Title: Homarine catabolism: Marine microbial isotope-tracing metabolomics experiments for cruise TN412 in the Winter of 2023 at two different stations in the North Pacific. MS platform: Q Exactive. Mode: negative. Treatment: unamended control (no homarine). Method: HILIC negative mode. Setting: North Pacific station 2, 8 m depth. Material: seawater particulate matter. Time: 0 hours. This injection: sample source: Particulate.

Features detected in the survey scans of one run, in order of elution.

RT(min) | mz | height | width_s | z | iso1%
17.59 | 110.024 | 7.0e4 | 17 | - | -
17.59 | 137.054 | 4.3e4 | 22 | - | -
17.59 | 168.077 | 4.0e4 | 8 | - | -
17.62 | 141.066 | 5.0e4 | 17 | - | -
17.64 | 99.925 | 7.4e4 | 17 | - | -
17.64 | 314.881 | 4.2e4 | 24 | - | -
17.65 | 74.024 | 1.9e5 | 161 | - | -
17.65 | 76.003 | 7.0e4 | 21 | - | -
17.65 | 88.003 | 4.8e4 | 19 | - | -
17.67 | 134.894 | 9.5e4 | 18 | - | -
17.67 | 118.926 | 5.7e4 | 13 | - | -
17.67 | 125.071 | 4.1e4 | 21 | - | -
17.68 | 117.928 | 1.8e5 | 15 | 1 | 15
17.68 | 149.054 | 5.0e4 | 38 | - | -
17.68 | 94.963 | 4.9e4 | 45 | - | -
17.70 | 194.906 | 1.5e5 | 13 | - | -
17.70 | 114.933 | 8.4e4 | 15 | - | -
17.70 | 61.036 | 5.4e4 | 12 | - | -
17.72 | 214.081 | 1.5e5 | 89 | - | -
17.72 | 213.074 | 1.4e5 | 14 | - | -
17.72 | 84.044 | 5.6e4 | 73 | - | -
17.72 | 215.010 | 4.9e4 | 105 | - | -
17.72 | 146.024 | 4.7e4 | 40 | - | -
17.73 | 222.915 | 1.2e5 | 179 | - | -
17.73 | 162.078 | 6.4e4 | 27 | - | -
17.75 | 295.887 | 4.6e4 | 5 | - | -
17.76 | 132.039 | 4.5e4 | 23 | - | -
17.81 | 61.017 | 3.8e5 | 10 | - | -
17.84 | 169.051 | 6.9e4 | 18 | - | -
17.86 | 121.051 | 4.2e5 | 110 | - | -
17.86 | 119.024 | 1.6e5 | 22 | - | -
17.86 | 187.062 | 1.6e5 | 48 | - | -
17.86 | 173.046 | 1.3e5 | 11 | - | -
17.86 | 161.083 | 1.0e5 | 17 | - | -
17.86 | 199.062 | 5.9e4 | 30 | - | -
17.86 | 158.035 | 5.1e4 | 69 | - | -
17.86 | 230.105 | 4.9e4 | 7 | - | -
17.87 | 211.074 | 5.2e4 | 20 | - | -
17.87 | 180.077 | 4.7e4 | 49 | - | -
17.87 | 147.056 | 4.5e4 | 21 | - | -
